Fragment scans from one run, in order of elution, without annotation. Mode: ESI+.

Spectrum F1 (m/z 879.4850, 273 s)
peak_mz,relative abundance
110.073,28
120.082,21
129.102,100
169.131,23
199.106,28
212.101,25
226.115,20
228.105,34
231.147,27
233.164,20
258.162,37
311.205,29
389.253,32
413.161,24
430.190,26
467.298,21
518.303,38
530.266,25
536.317,61
537.318,29
840.471,23
879.487,41

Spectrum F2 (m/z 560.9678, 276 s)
peak_mz,relative abundance
110.072,12
129.101,6
144.080,9
146.060,22
159.090,16
164.120,6
166.060,24
188.070,100
189.072,10
205.097,27
209.139,12
220.106,9
221.109,7
223.156,7
237.133,42
238.137,6
240.133,7
258.146,8
350.218,20
352.196,6
356.143,10
452.269,7

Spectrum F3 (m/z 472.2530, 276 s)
peak_mz,relative abundance
133.089,9
136.921,9
137.079,9
144.071,9
166.082,10
168.118,9
177.110,14
186.060,9
218.097,9
221.136,12
253.096,9
271.138,9
278.101,11
278.877,9
295.124,10
295.998,9
347.167,9
426.680,10
448.732,11
455.218,11
469.748,12
472.252,100

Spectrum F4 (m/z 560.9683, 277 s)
peak_mz,relative abundance
120.080,20
127.084,18
129.101,17
144.079,17
146.059,47
159.090,33
166.060,23
181.100,25
187.151,21
188.069,100
189.075,26
191.126,21
205.097,39
209.137,41
237.132,56
283.136,21
332.206,18
350.217,17
356.145,28
380.183,22
451.272,20
468.233,20

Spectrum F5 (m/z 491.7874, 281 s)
peak_mz,relative abundance
120.081,44
129.100,100
133.085,95
156.051,35
168.126,43
173.064,42
174.072,36
177.112,86
204.115,37
227.170,38
240.113,61
243.150,37
251.080,45
272.130,38
287.152,43
295.189,41
321.112,58
331.225,44
391.195,41
405.372,40
448.222,40
469.241,46

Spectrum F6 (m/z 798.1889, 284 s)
peak_mz,relative abundance
129.102,100
130.103,30
155.079,16
183.148,20
199.105,45
200.109,13
226.118,17
227.102,49
228.170,16
233.163,14
240.130,19
242.187,17
243.131,14
355.156,21
430.194,41
498.780,15
517.236,21
548.359,14
564.348,16
565.297,15
566.366,29
582.355,15

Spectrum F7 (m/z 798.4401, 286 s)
peak_mz,relative abundance
110.072,17
120.082,19
129.101,100
136.073,17
187.069,25
199.108,40
204.095,18
205.097,18
213.083,20
226.121,32
227.100,65
228.168,16
230.152,17
241.078,17
242.183,33
258.106,25
284.129,18
337.185,20
383.195,16
518.307,19
582.352,17
623.029,17

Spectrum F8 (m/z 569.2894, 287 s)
peak_mz,relative abundance
110.071,39
120.080,100
129.101,22
162.092,26
166.061,20
166.085,26
181.107,25
186.125,18
191.116,48
202.074,19
203.062,22
212.101,22
260.086,32
287.167,19
306.142,19
327.174,22
338.112,20
345.170,25
452.250,20
480.227,24
538.215,20
540.767,23

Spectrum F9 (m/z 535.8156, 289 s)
peak_mz,relative abundance
102.070,20
110.069,13
124.079,10
129.103,14
133.085,100
134.114,10
144.077,69
146.093,13
155.102,15
166.088,33
177.111,76
188.102,10
221.136,41
239.152,10
240.112,14
283.171,10
287.146,18
379.176,11
409.186,11
411.374,10
513.280,16
523.267,11

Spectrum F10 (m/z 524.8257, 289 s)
peak_mz,relative abundance
102.067,25
111.072,7
115.073,8
129.102,11
131.075,7
132.098,7
133.085,100
134.089,12
140.084,8
141.104,8
144.075,26
152.060,9
155.098,34
166.088,13
176.097,12
177.111,72
197.133,8
201.112,9
221.138,25
226.155,11
463.247,8
523.271,15

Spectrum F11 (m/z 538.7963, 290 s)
peak_mz,relative abundance
122.065,5
129.100,6
133.085,23
144.077,11
156.076,5
159.015,5
166.087,11
174.093,4
177.112,9
187.075,5
188.104,9
235.116,5
265.163,7
279.110,5
324.226,5
359.674,5
382.749,4
391.197,5
393.204,5
479.246,5
536.279,9
538.796,100

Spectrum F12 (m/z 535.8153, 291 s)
peak_mz,relative abundance
102.066,37
110.073,52
120.080,38
133.066,33
133.086,100
140.079,35
144.077,98
177.111,42
181.062,32
187.108,32
206.097,34
213.083,50
226.152,32
258.165,38
283.146,32
298.051,39
331.167,34
384.195,36
391.195,43
397.685,34
425.905,33
433.138,33

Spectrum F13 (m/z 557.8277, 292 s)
peak_mz,relative abundance
120.081,13
127.086,12
133.086,85
144.077,67
155.098,16
157.133,11
166.087,44
175.092,17
177.111,100
178.112,25
188.102,22
199.090,10
221.137,29
226.152,9
239.158,13
265.163,9
283.172,11
305.155,9
331.168,10
419.219,10
435.220,16
437.232,13

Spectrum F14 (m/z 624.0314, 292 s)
peak_mz,relative abundance
393.969,4
455.985,3
475.991,3
477.988,5
540.005,13
558.014,4
622.029,100

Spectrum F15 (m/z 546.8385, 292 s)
peak_mz,relative abundance
89.060,10
102.067,30
110.072,16
120.078,11
124.081,10
133.086,100
134.088,7
144.077,41
146.092,20
155.098,15
159.082,9
166.089,21
177.111,64
188.105,9
190.127,8
199.123,9
214.123,7
221.136,24
237.131,12
258.155,8
319.106,7
435.218,8

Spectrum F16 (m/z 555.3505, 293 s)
peak_mz,relative abundance
117.089,14
124.080,30
131.069,12
133.085,100
134.087,12
144.077,33
146.096,14
155.098,25
166.089,36
175.097,14
177.110,98
188.105,23
215.139,16
216.098,14
221.138,23
243.124,14
251.114,12
309.186,15
347.170,13
453.211,13
523.279,12
535.288,15

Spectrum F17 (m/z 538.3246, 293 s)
peak_mz,relative abundance
102.067,57
110.074,14
120.082,27
123.149,10
124.080,50
125.081,11
129.100,15
131.068,25
133.086,100
134.092,12
142.121,11
146.093,24
155.095,18
171.923,10
177.112,22
178.114,13
192.944,11
212.098,14
230.148,11
353.148,11
457.227,14
481.578,11

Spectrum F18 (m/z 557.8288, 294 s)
peak_mz,relative abundance
102.072,21
129.101,22
133.086,100
134.086,24
144.075,99
155.097,27
160.095,16
166.089,67
177.112,67
188.104,33
197.129,30
199.089,18
209.098,28
221.140,24
240.109,25
243.162,20
261.131,22
277.096,21
284.140,21
287.158,18
335.163,24
479.250,21

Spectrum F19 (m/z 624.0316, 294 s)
peak_mz,relative abundance
393.970,3
455.986,2
475.991,3
477.987,4
540.004,11
558.015,4
622.028,100

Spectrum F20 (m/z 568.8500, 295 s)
peak_mz,relative abundance
102.066,18
117.086,7
120.080,7
124.079,30
129.100,8
133.085,100
134.088,15
144.077,10
146.094,19
155.097,17
166.087,30
177.112,74
178.114,7
190.123,7
210.118,15
221.136,19
265.166,12
283.172,10
309.189,8
347.171,8
393.202,8
525.291,11

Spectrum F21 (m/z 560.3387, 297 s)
peak_mz,relative abundance
102.067,32
111.073,10
113.064,10
120.078,9
123.107,6
124.080,32
124.844,7
133.086,100
134.088,8
141.099,8
146.093,17
155.097,13
159.090,9
168.105,11
173.135,6
175.096,11
177.113,34
199.179,8
291.167,6
354.711,8
506.177,6
538.298,9

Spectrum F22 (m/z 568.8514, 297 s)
peak_mz,relative abundance
102.067,62
103.058,11
110.073,17
124.079,34
132.099,11
133.086,100
134.088,26
144.078,23
146.094,12
155.096,14
166.088,20
168.102,12
169.101,16
175.101,19
177.112,74
199.122,12
202.084,13
221.135,22
283.166,12
287.141,12
391.185,12
470.951,12

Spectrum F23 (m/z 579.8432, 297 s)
peak_mz,relative abundance
117.093,19
120.080,33
124.079,40
129.101,25
133.085,93
144.077,100
146.092,18
157.132,23
166.091,36
173.093,16
175.096,20
177.110,84
178.121,18
185.092,18
185.164,16
188.101,18
221.136,35
262.124,22
265.165,16
287.143,16
315.170,16
479.243,22

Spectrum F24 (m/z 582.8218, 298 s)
peak_mz,relative abundance
110.070,22
120.080,24
129.103,22
133.086,36
136.075,12
166.063,10
166.094,11
177.112,20
187.072,14
197.124,13
214.126,10
217.927,10
235.119,16
237.132,13
240.137,14
359.700,10
365.229,10
432.229,10
482.268,12
558.015,30
579.816,10
582.818,100

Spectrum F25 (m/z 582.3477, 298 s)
peak_mz,relative abundance
102.068,30
120.083,10
124.079,28
129.102,10
133.085,100
136.074,14
142.089,9
144.077,11
146.093,27
159.091,10
168.108,15
175.099,11
177.111,63
178.113,15
186.123,10
201.117,11
206.097,9
207.120,10
221.138,20
269.120,10
558.018,16
565.265,10

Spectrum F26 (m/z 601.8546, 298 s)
peak_mz,relative abundance
102.067,13
122.063,10
124.078,7
131.069,7
133.085,100
134.090,15
144.076,55
155.098,21
166.090,36
168.108,9
175.096,9
177.112,80
188.102,17
199.121,8
210.116,14
221.137,27
254.138,7
283.173,7
331.166,9
479.244,7
481.261,8
558.028,8

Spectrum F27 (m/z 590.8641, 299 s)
peak_mz,relative abundance
102.067,19
110.072,6
117.089,5
124.081,4
133.085,100
134.090,10
135.097,6
144.076,20
146.094,8
155.098,14
166.089,21
175.096,11
177.111,61
178.114,11
199.125,5
210.113,5
213.088,4
221.137,18
283.173,7
287.146,5
375.197,4
507.267,5

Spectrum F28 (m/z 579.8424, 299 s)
peak_mz,relative abundance
89.063,4
102.067,43
110.072,8
111.074,10
113.057,5
124.081,14
127.089,4
129.102,5
131.069,8
133.085,100
134.088,12
136.075,5
146.093,10
155.099,22
159.091,5
175.096,13
177.111,44
199.125,6
201.110,6
285.153,5
442.277,5
530.203,5

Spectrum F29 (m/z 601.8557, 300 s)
peak_mz,relative abundance
102.069,12
129.102,16
133.086,100
135.101,9
144.077,58
155.098,10
166.090,39
175.094,14
177.113,53
178.116,17
183.148,7
188.102,32
196.082,8
210.115,15
221.140,19
222.141,8
232.128,11
243.120,11
265.168,9
283.177,7
371.223,8
569.311,9

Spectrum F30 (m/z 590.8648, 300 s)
peak_mz,relative abundance
102.070,23
113.057,9
124.080,18
129.102,12
131.069,10
133.086,84
144.075,22
146.093,14
147.076,11
155.097,14
159.099,10
166.088,19
177.110,100
178.119,12
199.124,17
212.107,10
221.138,28
240.098,13
266.127,11
313.209,10
330.115,9
391.197,12

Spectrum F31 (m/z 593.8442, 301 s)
peak_mz,relative abundance
119.048,16
120.079,13
124.076,19
133.085,100
134.091,24
144.077,36
146.092,15
155.098,17
159.091,15
166.088,29
177.112,65
188.098,20
200.105,15
221.138,34
255.102,11
261.167,11
265.164,21
347.171,19
393.222,12
419.233,11
525.285,14
551.284,11

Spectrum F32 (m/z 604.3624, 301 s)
peak_mz,relative abundance
102.066,27
110.073,8
124.079,12
131.067,5
133.085,100
144.076,15
146.094,11
155.098,19
166.090,9
168.107,12
175.092,6
177.110,54
177.137,6
185.093,5
190.119,5
199.111,10
212.889,5
213.083,5
221.137,8
237.136,5
244.167,5
351.212,5

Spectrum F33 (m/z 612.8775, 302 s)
peak_mz,relative abundance
102.067,21
124.081,12
129.102,9
131.068,9
133.085,100
134.090,6
144.075,40
146.093,17
155.098,14
166.089,21
175.095,14
177.112,57
178.114,5
188.104,8
207.111,5
221.139,17
222.140,5
254.134,5
265.164,6
287.141,7
353.215,8
391.189,7

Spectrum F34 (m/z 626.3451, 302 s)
peak_mz,relative abundance
129.102,2
133.086,10
134.089,2
144.076,12
166.090,7
177.111,12
188.103,3
210.114,2
221.136,6
331.172,2
331.951,2
476.996,2
477.986,2
541.005,5
542.005,3
622.022,3
623.029,38
623.333,4
623.839,4
624.033,15
624.347,2
626.347,100

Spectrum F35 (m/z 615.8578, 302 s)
peak_mz,relative abundance
102.067,15
122.062,11
124.080,12
133.086,100
134.088,12
135.102,5
144.077,33
146.092,5
155.097,13
166.089,16
175.093,6
177.110,65
178.114,17
188.101,23
210.118,5
221.139,18
222.139,5
243.118,5
265.163,10
393.219,7
525.290,6
613.344,5

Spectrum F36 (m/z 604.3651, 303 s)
peak_mz,relative abundance
101.074,5
102.067,38
110.072,5
111.072,10
115.078,5
117.090,16
124.080,25
129.102,11
133.085,100
134.088,9
146.093,27
155.097,26
164.100,14
168.107,13
175.095,11
177.112,46
178.110,10
200.139,6
203.100,7
221.138,10
475.187,6
517.252,5

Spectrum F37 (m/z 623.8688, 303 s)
peak_mz,relative abundance
393.969,2
475.993,2
477.986,3
540.005,11
558.015,3
622.030,100

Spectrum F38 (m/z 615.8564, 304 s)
peak_mz,relative abundance
102.066,21
124.080,16
129.101,21
133.085,100
134.090,11
135.098,11
144.075,43
152.057,12
175.094,17
177.111,56
178.116,11
183.148,10
188.101,18
210.113,13
221.135,11
265.166,11
287.146,12
313.137,10
435.885,10
479.237,10
525.282,11
567.309,12

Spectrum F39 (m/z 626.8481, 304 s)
peak_mz,relative abundance
102.066,9
120.079,13
129.100,9
133.085,35
166.088,11
171.109,16
177.110,24
178.114,8
221.136,12
353.960,8
458.007,10
477.989,9
478.996,9
540.012,8
541.008,9
542.012,15
560.029,10
622.023,10
623.028,27
624.030,100
625.033,19
626.847,74

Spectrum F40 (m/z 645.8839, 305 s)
peak_mz,relative abundance
102.068,9
122.062,8
124.082,9
133.086,100
134.091,22
144.077,87
155.099,18
166.089,53
167.095,8
177.112,58
188.102,43
210.116,15
221.139,30
232.129,13
243.153,11
265.166,10
287.145,8
309.192,8
332.172,10
375.198,8
569.327,9
644.011,13

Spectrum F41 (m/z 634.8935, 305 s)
peak_mz,relative abundance
102.067,17
111.074,9
115.077,5
117.089,5
124.082,14
133.086,100
134.089,8
144.077,32
146.095,10
155.098,29
166.088,16
175.095,12
177.112,78
178.117,7
188.104,14
199.097,5
199.124,11
210.119,6
221.138,18
371.230,6
419.224,5
613.356,5

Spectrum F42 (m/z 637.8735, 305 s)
peak_mz,relative abundance
102.068,10
120.081,6
122.064,5
124.081,11
131.070,7
133.086,100
134.088,9
144.076,44
146.093,5
155.099,10
166.090,29
175.094,7
177.112,53
178.115,7
188.101,8
199.094,5
210.120,9
221.139,29
265.164,8
376.200,5
435.219,5
602.020,9

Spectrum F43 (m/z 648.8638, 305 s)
peak_mz,relative abundance
113.061,2
122.065,2
129.103,2
131.070,2
133.086,19
134.087,2
144.077,16
166.090,8
177.112,9
188.101,6
199.094,2
210.116,2
221.138,4
232.131,2
283.177,2
419.227,2
435.216,2
645.352,5
645.850,2
646.354,3
646.859,2
648.864,100

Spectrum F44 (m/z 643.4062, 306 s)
peak_mz,relative abundance
102.068,19
124.080,14
131.071,10
133.086,96
134.089,12
144.077,65
146.092,21
155.100,24
166.090,35
175.096,13
177.112,100
178.116,9
188.103,20
199.125,9
210.115,26
221.138,21
243.152,8
265.161,17
309.192,11
353.221,8
391.191,9
602.020,13

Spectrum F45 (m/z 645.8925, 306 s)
peak_mz,relative abundance
102.071,7
124.081,17
131.071,14
133.088,100
134.091,12
144.079,58
155.100,12
166.092,36
177.114,82
178.116,9
188.107,20
210.120,8
213.087,8
221.139,27
239.153,6
287.149,7
331.175,8
463.263,7
525.308,8
613.345,9
614.344,7
644.015,20

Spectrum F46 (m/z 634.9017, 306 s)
peak_mz,relative abundance
102.067,12
110.073,7
111.074,8
117.091,6
120.084,9
124.082,13
133.087,100
144.078,30
146.093,15
155.102,11
159.107,8
166.092,7
168.104,8
175.098,12
177.114,40
188.107,6
199.133,7
210.112,8
221.140,18
265.166,8
481.263,10
551.306,9

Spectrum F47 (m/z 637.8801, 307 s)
peak_mz,relative abundance
102.070,22
110.076,11
117.094,10
120.085,13
124.083,12
129.103,11
133.087,100
144.080,58
155.102,17
157.135,9
166.090,42
177.114,53
178.115,9
188.103,17
199.104,11
221.141,15
222.139,11
223.161,12
243.121,9
287.152,10
595.341,9
602.032,18

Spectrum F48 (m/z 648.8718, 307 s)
peak_mz,relative abundance
102.069,55
110.073,9
117.094,10
120.085,10
124.082,22
129.105,13
131.072,9
133.088,86
134.088,12
146.094,27
155.101,19
159.105,17
168.106,14
175.100,10
177.113,72
188.101,12
199.130,11
213.090,10
221.140,19
258.112,9
452.262,10
648.870,100

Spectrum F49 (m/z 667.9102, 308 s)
peak_mz,relative abundance
102.068,11
117.094,8
124.082,11
131.075,8
133.089,100
144.080,62
146.096,8
155.102,10
166.093,68
175.099,8
177.116,86
178.119,15
188.106,31
199.127,13
210.120,18
221.143,39
232.134,8
254.145,8
265.171,8
375.200,8
622.042,38
623.043,18

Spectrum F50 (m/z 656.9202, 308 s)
peak_mz,relative abundance
102.069,27
117.093,7
124.082,31
131.072,10
133.089,100
134.092,8
144.080,31
146.095,10
155.102,18
166.093,26
168.108,6
175.099,11
177.116,90
178.119,11
188.107,11
199.128,12
221.142,29
243.124,5
265.171,11
309.197,5
435.226,6
525.298,5

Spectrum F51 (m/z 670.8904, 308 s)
peak_mz,relative abundance
110.074,2
120.084,2
131.073,2
133.089,17
135.091,2
144.079,14
166.093,12
175.100,2
177.115,12
178.117,2
188.106,4
210.122,3
221.142,5
232.135,2
243.124,2
303.157,2
479.253,2
622.037,2
667.382,2
667.887,2
668.381,3
670.891,100

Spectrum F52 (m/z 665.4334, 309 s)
peak_mz,relative abundance
102.069,14
124.084,15
131.073,6
133.089,100
134.092,8
144.080,50
146.098,7
155.101,24
166.093,36
175.098,6
177.116,59
178.119,7
188.107,12
199.130,9
221.143,27
232.134,7
265.169,8
353.224,7
611.329,7
613.349,7
622.040,50
623.042,12

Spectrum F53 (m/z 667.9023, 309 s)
peak_mz,relative abundance
110.072,12
124.083,11
131.071,11
133.088,98
134.090,13
144.078,78
146.100,11
155.098,14
166.091,37
168.108,14
177.113,70
178.120,13
188.104,31
210.117,31
221.141,33
239.148,11
254.146,12
265.163,12
419.232,12
622.035,100
623.037,28
657.371,12

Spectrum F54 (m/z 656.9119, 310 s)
peak_mz,relative abundance
102.067,13
113.059,7
120.082,8
124.082,18
129.101,14
131.071,8
133.087,100
134.092,9
136.075,7
144.077,29
146.094,15
155.099,15
166.092,9
168.104,9
175.097,11
177.113,49
178.117,7
197.129,7
221.139,15
222.139,7
265.168,9
523.290,7

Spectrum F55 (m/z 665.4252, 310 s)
peak_mz,relative abundance
131.072,12
133.087,59
144.078,75
155.100,11
166.090,17
175.098,7
177.113,57
178.116,7
188.104,15
199.130,11
216.097,8
221.143,23
255.146,8
309.198,8
347.178,8
437.239,7
507.283,14
525.289,7
613.355,9
621.062,7
622.034,100
623.040,23

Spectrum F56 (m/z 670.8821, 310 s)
peak_mz,relative abundance
102.068,10
113.065,5
120.081,8
124.080,31
131.071,8
133.087,100
144.079,19
146.095,12
155.100,12
159.103,8
161.121,6
168.110,9
175.102,14
177.114,49
221.140,15
232.135,6
243.140,6
622.037,6
623.032,16
667.379,8
667.865,6
670.880,81

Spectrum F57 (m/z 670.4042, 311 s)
peak_mz,relative abundance
102.068,43
111.072,6
117.090,3
124.081,33
131.069,6
133.086,100
134.089,5
146.093,20
155.098,21
166.090,4
168.106,9
175.096,7
177.112,39
178.115,4
179.123,3
199.123,7
219.124,6
221.138,7
478.995,3
540.021,3
622.028,8
623.029,4

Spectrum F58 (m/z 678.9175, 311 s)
peak_mz,relative abundance
102.067,18
113.060,7
117.091,6
124.081,21
131.069,9
133.086,100
134.089,11
144.076,34
146.094,17
155.098,20
166.088,21
168.106,6
175.097,7
177.111,92
178.112,7
188.100,22
199.122,11
210.114,13
219.123,5
221.137,25
265.160,12
309.188,6

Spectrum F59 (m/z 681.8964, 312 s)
peak_mz,relative abundance
102.067,12
117.090,8
120.080,6
124.079,17
131.072,8
133.086,100
134.090,9
144.076,39
146.092,9
153.080,6
155.097,7
158.092,5
159.099,6
166.089,35
177.111,68
188.104,16
221.137,19
239.149,6
309.190,6
353.211,5
463.240,6
551.310,6

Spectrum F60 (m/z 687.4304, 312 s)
peak_mz,relative abundance
102.066,15
117.092,8
120.082,8
122.062,9
124.080,12
129.101,9
133.085,100
134.089,10
144.077,27
155.097,11
166.089,38
175.098,7
177.111,69
188.102,34
199.125,14
210.113,14
221.137,33
232.127,9
265.164,9
287.139,8
540.000,11
602.022,8

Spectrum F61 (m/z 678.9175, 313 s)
peak_mz,relative abundance
102.068,18
110.070,11
120.082,20
124.079,16
129.102,19
133.085,100
134.088,15
136.075,12
144.077,21
146.095,22
155.093,19
177.111,60
178.113,11
199.125,20
209.098,11
212.099,18
221.137,26
307.169,12
311.158,12
362.700,10
478.004,11
622.027,31

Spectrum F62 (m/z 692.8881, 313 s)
peak_mz,relative abundance
102.068,32
117.092,6
124.081,32
129.102,8
131.071,7
133.085,100
134.088,8
144.074,9
146.093,20
155.097,27
159.102,6
161.115,5
168.106,9
175.096,8
177.111,69
178.115,11
199.121,10
219.122,6
221.136,15
240.100,7
258.108,10
692.885,32

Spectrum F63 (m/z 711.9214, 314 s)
peak_mz,relative abundance
102.068,7
117.092,10
122.063,11
124.081,13
129.103,11
133.086,100
134.089,8
136.077,9
144.076,66
146.093,7
155.096,13
166.089,58
175.095,13
177.111,77
178.115,12
188.101,23
199.124,9
210.117,18
221.136,24
254.141,9
265.162,11
657.360,9

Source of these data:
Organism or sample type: Homo sapiens
MS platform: maXis
Method: aqueous extract, maXis
Material: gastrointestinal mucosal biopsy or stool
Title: Human dataset
